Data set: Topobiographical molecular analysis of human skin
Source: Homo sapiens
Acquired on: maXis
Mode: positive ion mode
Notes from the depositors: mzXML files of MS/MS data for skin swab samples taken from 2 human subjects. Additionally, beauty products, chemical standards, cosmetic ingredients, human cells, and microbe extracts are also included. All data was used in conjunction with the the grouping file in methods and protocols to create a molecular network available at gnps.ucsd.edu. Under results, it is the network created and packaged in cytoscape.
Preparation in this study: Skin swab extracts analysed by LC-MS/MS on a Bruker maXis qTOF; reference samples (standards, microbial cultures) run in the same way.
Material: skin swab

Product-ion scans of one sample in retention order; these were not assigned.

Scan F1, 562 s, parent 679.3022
{283.2622, 3}
{337.1056, 44}
{338.1069, 6}
{365.1356, 100}
{366.1391, 18}
{367.1413, 2}
{676.6073, 2}

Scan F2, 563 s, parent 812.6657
{99.0729, 5}
{101.0957, 7}
{115.1113, 11}
{117.0925, 6}
{143.9658, 5}
{145.1227, 4}
{173.1524, 18}
{177.1188, 5}
{185.1371, 6}
{215.0452, 5}
{231.1982, 4}
{283.2610, 14}
{284.2660, 13}
{289.2350, 8}
{365.1387, 25}
{366.1428, 18}
{367.1387, 6}
{429.2885, 6}
{603.4069, 4}
{733.0240, 4}
{801.6014, 6}
{808.6848, 6}
{809.6168, 68}
{810.1158, 100}
{810.3664, 5}
{810.6180, 50}
{810.7255, 9}
{811.1166, 32}

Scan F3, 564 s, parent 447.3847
{84.0724, 6}
{93.0317, 7}
{107.9649, 5}
{121.0284, 17}
{141.1637, 13}
{142.1711, 5}
{149.0234, 100}
{150.0257, 12}
{151.0279, 5}
{167.0340, 37}
{168.0335, 4}
{195.1230, 5}
{226.9429, 5}
{277.9264, 4}
{307.1914, 5}
{308.1944, 4}
{309.2849, 6}
{362.9037, 5}
{365.1316, 16}
{366.1291, 3}
{376.8751, 5}
{381.1172, 5}
{399.2163, 5}
{405.3636, 6}
{433.2085, 5}

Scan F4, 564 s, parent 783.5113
{121.1030, 6}
{173.1480, 6}
{177.1130, 6}
{191.1308, 10}
{207.2337, 6}
{229.1921, 6}
{234.1702, 6}
{250.2045, 8}
{255.2327, 6}
{293.8892, 6}
{295.0244, 6}
{335.8655, 7}
{337.1050, 100}
{338.1073, 43}
{339.1063, 11}
{365.1438, 11}
{434.3755, 8}
{467.8005, 6}
{469.3340, 7}
{471.8643, 6}
{477.0003, 8}
{497.3212, 7}
{562.9760, 7}
{627.5099, 6}
{669.4561, 6}
{732.5232, 6}
{780.6415, 10}
{781.8641, 7}

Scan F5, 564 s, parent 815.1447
{115.1125, 10}
{160.9972, 4}
{174.1573, 4}
{176.1327, 5}
{213.1120, 4}
{231.1926, 6}
{245.9084, 5}
{272.2105, 4}
{365.1370, 100}
{366.1407, 49}
{367.1515, 16}
{369.2831, 4}
{371.2419, 4}
{387.2705, 6}
{469.3355, 5}
{617.4333, 4}
{807.9342, 4}
{810.5641, 4}
{810.6378, 9}
{811.1163, 8}
{811.4843, 6}
{811.5624, 6}
{811.6226, 7}
{812.0923, 38}
{812.4749, 6}
{812.5944, 48}
{813.0945, 27}
{813.5990, 10}

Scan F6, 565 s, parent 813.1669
{115.1109, 3}
{117.0906, 3}
{173.1536, 12}
{174.1541, 3}
{175.1328, 3}
{231.1923, 7}
{243.0936, 3}
{283.2613, 3}
{299.2398, 3}
{365.1359, 100}
{366.1397, 25}
{367.1373, 6}
{406.3048, 2}
{414.8187, 2}
{445.3459, 2}
{456.1474, 2}
{469.3309, 3}
{470.3304, 3}
{487.3347, 3}
{603.4018, 2}
{801.6043, 2}
{806.5446, 2}
{809.6183, 24}
{810.1149, 33}
{810.4906, 3}
{810.6180, 20}
{811.1251, 10}
{811.6219, 4}

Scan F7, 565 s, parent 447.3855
{107.9669, 15}
{121.0272, 6}
{141.1619, 6}
{149.0230, 100}
{150.0276, 13}
{151.0303, 6}
{155.0690, 6}
{167.0319, 38}
{168.0322, 5}
{169.0391, 8}
{192.9417, 14}
{195.0566, 7}
{221.9837, 6}
{226.9539, 8}
{242.9306, 7}
{243.9379, 6}
{263.2065, 6}
{271.9121, 6}
{277.1399, 5}
{307.1844, 5}
{310.2870, 7}
{311.1386, 6}
{313.1057, 5}
{365.1376, 15}
{401.0378, 6}
{405.3569, 9}
{417.0326, 6}
{433.2103, 8}

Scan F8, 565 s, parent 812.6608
{97.0999, 6}
{115.0739, 6}
{115.1108, 26}
{117.0903, 10}
{147.1029, 6}
{173.1546, 12}
{174.1541, 9}
{174.1724, 9}
{175.1328, 10}
{212.1857, 6}
{231.1967, 9}
{270.7299, 5}
{283.2650, 12}
{288.2307, 7}
{311.2158, 8}
{328.2706, 7}
{365.1347, 87}
{366.1391, 24}
{438.4041, 6}
{803.5886, 6}
{804.0847, 6}
{808.6783, 7}
{809.1553, 6}
{809.6140, 89}
{809.7125, 7}
{810.1201, 100}
{810.6200, 46}
{811.1165, 19}

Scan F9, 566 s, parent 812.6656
{115.1095, 13}
{117.0908, 7}
{173.1535, 17}
{174.1547, 7}
{177.1129, 6}
{187.1388, 5}
{216.9326, 5}
{231.1934, 12}
{234.1792, 6}
{243.1786, 5}
{283.2634, 9}
{365.1388, 22}
{366.1460, 7}
{387.2939, 4}
{429.2797, 9}
{521.3791, 4}
{764.7526, 5}
{801.0843, 7}
{801.6044, 6}
{803.6561, 5}
{808.6832, 5}
{809.6161, 73}
{809.6958, 8}
{810.1147, 100}
{810.5130, 8}
{810.6180, 73}
{810.7092, 9}
{811.1167, 29}

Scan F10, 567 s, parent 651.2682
{115.1119, 4}
{135.0988, 4}
{151.1110, 4}
{173.1520, 6}
{177.0891, 4}
{211.1704, 4}
{212.1596, 4}
{239.1586, 4}
{243.1662, 5}
{243.9388, 4}
{253.1409, 4}
{253.1979, 4}
{255.1536, 4}
{268.2591, 4}
{272.1941, 6}
{309.1603, 4}
{309.2897, 4}
{323.2824, 4}
{337.1039, 100}
{338.1053, 38}
{339.1021, 6}
{365.1362, 4}
{366.1339, 6}
{379.2502, 7}
{380.2537, 5}
{405.3132, 4}
{409.3821, 4}
{649.4701, 13}

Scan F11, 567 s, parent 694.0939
{115.1113, 32}
{117.0927, 23}
{150.1789, 24}
{159.1359, 21}
{173.1527, 36}
{231.1952, 33}
{250.2109, 22}
{255.1633, 22}
{289.2387, 29}
{309.2810, 37}
{311.2300, 25}
{337.1422, 23}
{359.2356, 25}
{365.1352, 38}
{377.7945, 23}
{379.9127, 26}
{381.1072, 100}
{395.2302, 22}
{407.3615, 22}
{522.8014, 23}
{685.0146, 46}
{685.5041, 41}
{686.0155, 22}
{690.6019, 24}
{691.5872, 29}
{692.0259, 37}
{692.5226, 28}
{692.5365, 30}

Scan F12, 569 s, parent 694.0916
{115.1099, 40}
{157.1184, 37}
{159.1410, 42}
{173.1528, 100}
{189.1572, 42}
{225.2604, 42}
{255.2320, 80}
{269.7189, 75}
{283.2610, 52}
{284.2652, 37}
{309.2756, 62}
{353.0695, 46}
{353.2468, 38}
{371.2525, 57}
{379.2801, 37}
{379.9309, 38}
{398.9705, 37}
{439.0627, 37}
{541.9070, 40}
{581.5392, 38}
{685.0205, 57}
{685.5195, 49}
{686.0162, 51}
{686.8321, 37}
{691.4564, 51}
{691.5303, 74}
{691.8903, 38}
{692.1989, 37}
